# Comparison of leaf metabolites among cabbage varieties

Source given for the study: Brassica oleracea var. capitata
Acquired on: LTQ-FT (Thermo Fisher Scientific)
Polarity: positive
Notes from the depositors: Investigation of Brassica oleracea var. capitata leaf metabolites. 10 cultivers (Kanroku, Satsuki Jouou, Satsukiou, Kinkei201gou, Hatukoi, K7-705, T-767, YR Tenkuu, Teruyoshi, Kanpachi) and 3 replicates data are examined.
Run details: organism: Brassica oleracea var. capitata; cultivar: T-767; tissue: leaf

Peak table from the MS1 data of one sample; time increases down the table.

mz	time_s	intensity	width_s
381.035	2509	3.4e4	14
1495.765	2511	1.6e4	110
378.017	2511	8.5e3	19
811.879	2511	8.5e3	62
359.261	2511	8.1e3	16
551.330	2511	6.5e3	25
496.333	2513	2.3e4	14
249.206	2513	1.7e4	9
376.021	2513	6.3e3	41
1133.741	2514	1.6e4	26
315.093	2514	1.2e4	17
812.417	2514	1.1e4	16
539.633	2516	1.1e4	16
223.575	2516	1.1e4	19
609.316	2516	6.8e3	18
1140.576	2516	6.8e3	12
339.345	2518	2.8e4	17
612.289	2518	1.2e4	61
811.903	2518	1.2e4	39
1118.764	2518	5.5e3	10
583.414	2519	2.5e4	12
253.086	2519	1.5e4	12
341.250	2519	1.2e4	93
561.818	2519	9.9e3	80
610.208	2519	5.8e3	7
540.938	2521	1.2e4	26
223.577	2521	9.2e3	37
540.909	2521	5.4e3	9
308.000	2523	2.3e4	19
1495.774	2525	1.5e4	17
555.174	2525	1.1e4	9
143.118	2525	1.0e4	107
726.390	2525	7.3e3	11
381.035	2526	3.5e4	16
266.232	2526	3.2e4	50
1132.737	2526	2.2e4	14
345.282	2528	1.4e4	64
379.044	2528	1.1e4	37
541.281	2530	3.0e4	18
338.334	2530	1.4e4	86
223.581	2530	1.2e4	16
495.114	2530	9.4e3	33
382.025	2530	7.6e3	11
469.339	2534	9.3e3	39
1139.567	2534	6.7e3	19
378.018	2534	6.4e3	21
338.339	2535	2.7e4	104
726.376	2535	1.3e4	14
338.345	2535	1.2e4	49
236.185	2535	1.1e4	14
469.363	2535	4.7e3	12
309.997	2537	2.5e4	28
308.000	2537	2.1e4	7
812.421	2539	6.0e3	12
1121.730	2540	1.4e4	27
522.355	2542	2.6e4	10
249.206	2542	1.9e4	51
311.994	2542	9.4e3	37
541.281	2544	3.2e4	20
612.208	2546	7.8e3	18
1101.765	2548	1.0e4	21
551.853	2549	2.7e4	190
480.157	2549	1.9e4	34
609.235	2549	9.4e3	71
726.390	2549	7.9e3	13
381.026	2549	7.4e3	11
235.186	2549	6.9e3	14
382.029	2551	2.7e4	47
612.289	2551	1.2e4	14
540.621	2551	8.8e3	25
339.345	2553	3.0e4	14
537.149	2553	1.0e4	20
378.018	2553	6.9e3	29
1120.650	2553	6.6e3	20
309.997	2555	2.1e4	7
470.356	2558	2.7e4	83
1102.622	2558	1.2e4	24
382.029	2560	2.5e4	9
345.281	2560	1.3e4	24
812.420	2560	9.3e3	15
309.997	2562	1.9e4	17
327.271	2562	1.7e4	25
339.345	2564	2.3e4	11
561.818	2564	9.4e3	24
1218.778	2564	6.4e3	13
811.439	2564	5.9e3	13
308.000	2566	2.1e4	15
610.210	2566	8.3e3	31
223.575	2566	6.1e3	19
556.172	2568	8.9e3	36
382.029	2569	2.4e4	25
480.156	2569	2.1e4	32
327.271	2569	1.8e4	13
540.927	2569	9.9e3	78
495.114	2571	1.2e4	31
545.944	2571	1.1e4	23
235.186	2571	1.0e4	19
266.227	2571	8.1e3	36
343.266	2573	8.1e3	22
376.021	2573	7.3e3	44
